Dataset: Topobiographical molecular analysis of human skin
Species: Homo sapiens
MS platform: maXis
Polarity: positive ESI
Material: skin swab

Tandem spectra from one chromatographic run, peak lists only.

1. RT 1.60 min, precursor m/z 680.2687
106.039(4)
128.012(4)
137.058(5)
337.103(75)
338.105(10)
339.110(6)
365.135(100)
366.137(28)
386.118(5)
513.894(5)

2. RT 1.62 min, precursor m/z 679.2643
287.044(4)
337.102(46)
338.107(17)
339.112(5)
365.134(100)
366.138(23)
367.135(7)
368.139(5)
458.986(5)
536.597(4)

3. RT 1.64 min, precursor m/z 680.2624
264.043(4)
337.104(56)
338.106(21)
345.152(4)
354.040(4)
365.134(100)
366.137(30)
367.139(7)
431.061(4)
578.363(5)

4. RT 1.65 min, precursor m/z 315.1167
105.033(29)
147.046(4)
149.059(100)
150.061(15)
151.064(5)
157.088(4)
210.053(3)
237.077(3)
262.224(3)
288.035(3)

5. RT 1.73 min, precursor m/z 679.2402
123.080(5)
252.987(4)
337.103(54)
338.108(12)
340.155(4)
365.135(100)
366.137(28)
367.141(9)
395.044(4)
510.101(4)

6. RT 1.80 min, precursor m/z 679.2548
324.879(3)
337.103(47)
338.106(13)
343.972(4)
365.134(100)
366.141(23)
367.142(6)
534.104(3)
587.097(4)
654.969(3)

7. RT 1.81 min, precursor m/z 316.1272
105.033(34)
106.036(10)
149.059(100)
150.063(22)
153.056(6)
171.098(6)
197.079(6)
243.056(6)
253.044(6)
286.084(6)

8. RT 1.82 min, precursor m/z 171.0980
112.009(7)
122.030(10)
126.028(10)
132.006(10)
141.054(51)
142.059(9)
151.046(8)
155.030(7)
169.050(47)
171.099(100)

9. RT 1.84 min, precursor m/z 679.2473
337.104(51)
338.106(16)
365.134(100)
366.139(31)
367.139(4)
406.908(5)
420.980(5)
497.079(4)
527.006(4)
676.642(4)

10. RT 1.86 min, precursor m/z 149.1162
105.033(100)
105.064(16)
107.067(17)
110.975(22)
127.989(15)
129.048(17)
130.966(17)
133.086(19)
140.046(21)
147.051(18)

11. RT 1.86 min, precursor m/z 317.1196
105.032(28)
106.034(15)
149.059(100)
150.061(18)
171.098(34)
187.017(5)
223.098(5)
279.083(6)
281.097(6)
295.995(7)

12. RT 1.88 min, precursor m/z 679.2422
315.061(5)
337.102(85)
338.109(13)
338.196(4)
365.136(100)
365.212(4)
366.135(28)
367.139(9)
491.563(4)
655.117(4)

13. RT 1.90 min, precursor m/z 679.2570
237.999(3)
310.129(3)
337.102(48)
338.106(8)
365.134(100)
366.140(28)
367.139(5)
419.126(4)
470.111(3)
539.217(3)

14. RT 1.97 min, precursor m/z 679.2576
336.021(4)
337.104(65)
338.106(10)
365.135(100)
366.138(32)
367.138(6)
378.104(4)
404.681(4)
412.158(4)
485.284(4)

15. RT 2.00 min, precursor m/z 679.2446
302.077(2)
337.104(73)
338.106(12)
339.102(3)
365.136(100)
366.138(23)
367.142(3)
389.148(4)
587.156(2)
607.529(3)

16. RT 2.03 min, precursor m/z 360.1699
105.033(28)
106.040(5)
163.075(100)
164.080(15)
167.068(8)
171.098(4)
181.048(8)
182.050(7)
343.102(6)
343.152(9)

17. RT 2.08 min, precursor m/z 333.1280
94.039(13)
105.033(42)
122.037(13)
137.060(36)
138.060(11)
149.059(100)
167.070(48)
177.092(13)
211.086(9)
229.046(12)

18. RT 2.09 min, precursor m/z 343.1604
105.034(79)
163.074(100)
164.077(22)
165.078(17)
181.047(10)
192.036(7)
193.046(9)
210.994(7)
217.055(7)
341.199(8)

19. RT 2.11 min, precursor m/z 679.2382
137.063(4)
295.086(4)
337.103(70)
338.107(14)
365.136(100)
366.140(20)
367.140(5)
476.113(4)
505.259(5)
587.618(5)

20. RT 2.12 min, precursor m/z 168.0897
117.092(12)
123.077(19)
131.107(44)
132.993(13)
141.054(15)
146.043(13)
149.116(100)
150.118(12)
164.986(12)
168.090(22)

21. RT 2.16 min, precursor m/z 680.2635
302.146(3)
337.102(46)
338.106(9)
339.105(3)
365.135(100)
366.139(21)
367.145(9)
409.189(2)
556.602(2)
680.272(3)

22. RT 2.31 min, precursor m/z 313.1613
105.033(24)
125.060(5)
149.059(100)
150.061(5)
153.056(5)
195.104(6)
279.053(5)
293.929(5)
311.141(6)
313.160(17)

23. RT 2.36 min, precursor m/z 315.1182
105.033(21)
137.060(4)
149.058(100)
150.063(14)
151.039(4)
155.070(4)
223.139(4)
235.061(5)
236.077(4)
313.158(10)

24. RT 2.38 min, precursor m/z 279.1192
103.057(14)
120.081(10)
166.087(8)
200.106(9)
203.063(8)
220.112(9)
225.095(9)
235.095(9)
263.152(10)
279.117(100)

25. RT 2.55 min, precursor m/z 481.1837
137.059(100)
138.063(30)
194.075(17)
212.075(13)
237.090(15)
285.114(26)
297.111(29)
315.122(82)
316.126(18)
337.098(16)

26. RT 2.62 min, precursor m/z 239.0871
120.078(19)
123.115(9)
131.047(9)
164.077(12)
174.068(10)
189.095(12)
192.101(10)
209.034(9)
219.101(21)
239.088(100)

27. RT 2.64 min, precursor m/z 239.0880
105.034(12)
120.083(38)
150.066(10)
161.094(14)
165.085(13)
166.084(15)
192.101(29)
219.097(20)
223.132(11)
239.087(100)

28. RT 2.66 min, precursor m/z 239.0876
105.032(10)
120.081(10)
159.078(10)
163.073(10)
190.090(9)
192.098(13)
207.058(10)
207.096(8)
237.147(11)
239.088(100)

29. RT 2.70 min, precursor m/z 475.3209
114.090(9)
151.039(9)
152.040(9)
261.106(19)
279.136(13)
330.157(9)
378.255(9)
385.126(9)
433.795(9)
475.326(100)

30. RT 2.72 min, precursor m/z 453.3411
96.083(16)
181.050(25)
209.076(14)
209.164(17)
210.102(11)
227.091(22)
261.105(15)
349.087(11)
435.325(21)
453.341(100)

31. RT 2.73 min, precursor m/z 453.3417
114.088(19)
140.049(17)
181.050(41)
209.078(30)
209.164(19)
210.082(17)
227.093(32)
347.152(27)
407.161(16)
453.345(100)

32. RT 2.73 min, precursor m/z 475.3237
129.974(7)
163.081(6)
183.066(6)
201.021(6)
211.095(7)
269.081(6)
279.133(10)
297.147(8)
434.139(7)
475.324(100)

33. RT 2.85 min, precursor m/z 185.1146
93.070(6)
113.020(6)
138.982(5)
139.046(7)
151.068(6)
162.011(6)
162.067(6)
164.075(5)
171.101(5)
185.114(100)

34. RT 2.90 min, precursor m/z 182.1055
107.070(12)
154.075(2)
163.132(100)
164.136(9)
180.074(2)
182.106(17)

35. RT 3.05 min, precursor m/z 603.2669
181.042(16)
207.061(11)
209.046(26)
227.059(16)
245.069(43)
246.072(10)
263.082(17)
415.163(100)
416.168(39)
433.170(17)

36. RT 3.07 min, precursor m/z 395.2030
137.058(9)
201.125(8)
207.073(8)
251.207(9)
274.074(8)
280.170(8)
337.104(16)
349.082(10)
393.184(19)
395.201(100)

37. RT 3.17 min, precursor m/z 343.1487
105.034(50)
106.036(9)
162.067(7)
163.075(100)
164.076(19)
165.079(7)
181.049(7)
182.050(7)
325.097(6)
341.156(19)

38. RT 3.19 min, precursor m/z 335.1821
105.035(45)
106.034(30)
123.003(16)
141.090(17)
145.080(16)
149.059(96)
150.063(100)
151.098(21)
194.097(17)
335.182(85)

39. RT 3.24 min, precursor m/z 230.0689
105.033(37)
106.036(5)
135.117(3)
149.059(100)
150.062(15)
165.126(3)
195.137(6)
211.096(63)
212.100(12)
230.070(4)

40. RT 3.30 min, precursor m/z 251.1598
107.083(6)
110.994(5)
131.082(5)
147.043(6)
147.115(9)
179.005(5)
191.106(9)
192.149(5)
249.112(5)
251.161(100)

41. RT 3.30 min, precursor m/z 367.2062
123.045(4)
132.090(3)
195.102(3)
251.124(16)
252.132(6)
309.170(4)
365.135(100)
365.192(10)
365.232(3)
367.208(42)

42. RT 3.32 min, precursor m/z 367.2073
151.007(3)
151.115(3)
184.181(3)
251.123(12)
252.129(6)
309.168(7)
349.202(6)
365.134(100)
365.191(5)
367.208(47)

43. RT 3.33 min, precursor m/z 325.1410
115.052(27)
117.068(17)
128.063(22)
147.043(16)
173.061(18)
187.075(52)
188.081(100)
189.085(15)
307.132(78)
308.134(29)

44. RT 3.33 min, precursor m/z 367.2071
243.104(4)
251.126(10)
293.133(4)
309.165(7)
349.231(4)
364.224(4)
365.136(100)
365.189(13)
365.377(4)
367.208(23)

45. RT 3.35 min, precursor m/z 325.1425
145.063(30)
157.064(18)
187.075(34)
188.082(82)
189.088(37)
275.103(18)
285.277(17)
307.131(100)
308.136(17)
323.181(27)

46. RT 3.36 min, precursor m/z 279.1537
107.047(57)
117.069(42)
131.046(43)
177.165(40)
205.158(39)
211.075(81)
225.087(57)
232.172(58)
237.092(97)
277.140(100)

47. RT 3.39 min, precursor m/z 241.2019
95.083(13)
105.033(13)
163.073(12)
195.062(13)
208.055(16)
209.158(12)
221.152(11)
239.122(27)
239.153(14)
241.202(100)

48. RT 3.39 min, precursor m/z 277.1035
94.043(8)
99.044(7)
155.040(6)
176.017(8)
177.169(8)
206.164(7)
237.104(9)
258.171(7)
275.130(7)
277.104(100)

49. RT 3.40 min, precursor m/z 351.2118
127.073(11)
135.117(8)
148.136(10)
152.074(8)
167.086(8)
191.056(8)
210.067(9)
247.055(9)
305.069(9)
351.214(100)

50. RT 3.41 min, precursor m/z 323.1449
147.121(7)
181.063(8)
195.023(6)
197.080(7)
225.086(8)
285.284(8)
303.158(7)
308.192(8)
321.169(13)
323.148(100)

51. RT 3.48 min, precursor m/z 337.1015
146.074(3)
149.059(3)
163.132(3)
178.104(3)
191.081(3)
221.113(3)
291.046(3)
319.157(3)
335.186(4)
337.104(100)

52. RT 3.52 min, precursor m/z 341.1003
105.034(33)
106.036(7)
163.076(100)
165.072(7)
181.048(9)
199.071(8)
257.250(7)
289.178(8)
323.090(9)
339.216(11)

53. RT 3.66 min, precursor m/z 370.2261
111.042(47)
233.154(50)
255.078(47)
323.222(53)
337.202(55)
351.215(95)
353.201(58)
355.105(57)
368.208(50)
370.227(100)

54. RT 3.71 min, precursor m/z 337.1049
108.092(3)
155.003(3)
175.027(3)
216.095(4)
263.127(3)
272.099(3)
277.101(5)
335.143(4)
335.183(14)
337.103(100)

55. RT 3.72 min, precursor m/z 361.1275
105.033(16)
143.108(2)
163.075(100)
164.078(16)
167.071(3)
179.070(4)
181.051(4)
329.099(11)
330.102(2)
333.130(2)

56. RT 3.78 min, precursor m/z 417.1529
118.039(12)
167.069(20)
181.049(27)
191.068(100)
205.083(13)
235.093(25)
263.088(16)
353.106(13)
383.202(13)
417.152(20)

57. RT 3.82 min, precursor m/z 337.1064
115.054(3)
117.068(4)
136.075(4)
136.114(4)
152.081(4)
167.099(3)
259.079(4)
314.087(4)
335.183(22)
337.103(100)

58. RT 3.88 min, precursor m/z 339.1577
105.033(10)
113.084(5)
178.077(6)
185.005(6)
202.098(8)
281.116(7)
295.129(10)
337.104(100)
337.158(7)
337.182(8)

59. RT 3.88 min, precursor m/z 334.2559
105.033(27)
106.037(10)
137.132(4)
141.089(4)
149.058(100)
150.064(19)
151.065(4)
159.102(8)
277.181(8)
281.210(5)

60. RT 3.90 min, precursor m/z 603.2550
261.108(11)
269.048(3)
282.097(3)
363.176(4)
363.223(3)
365.135(100)
366.139(29)
367.142(9)
385.115(5)
387.140(10)
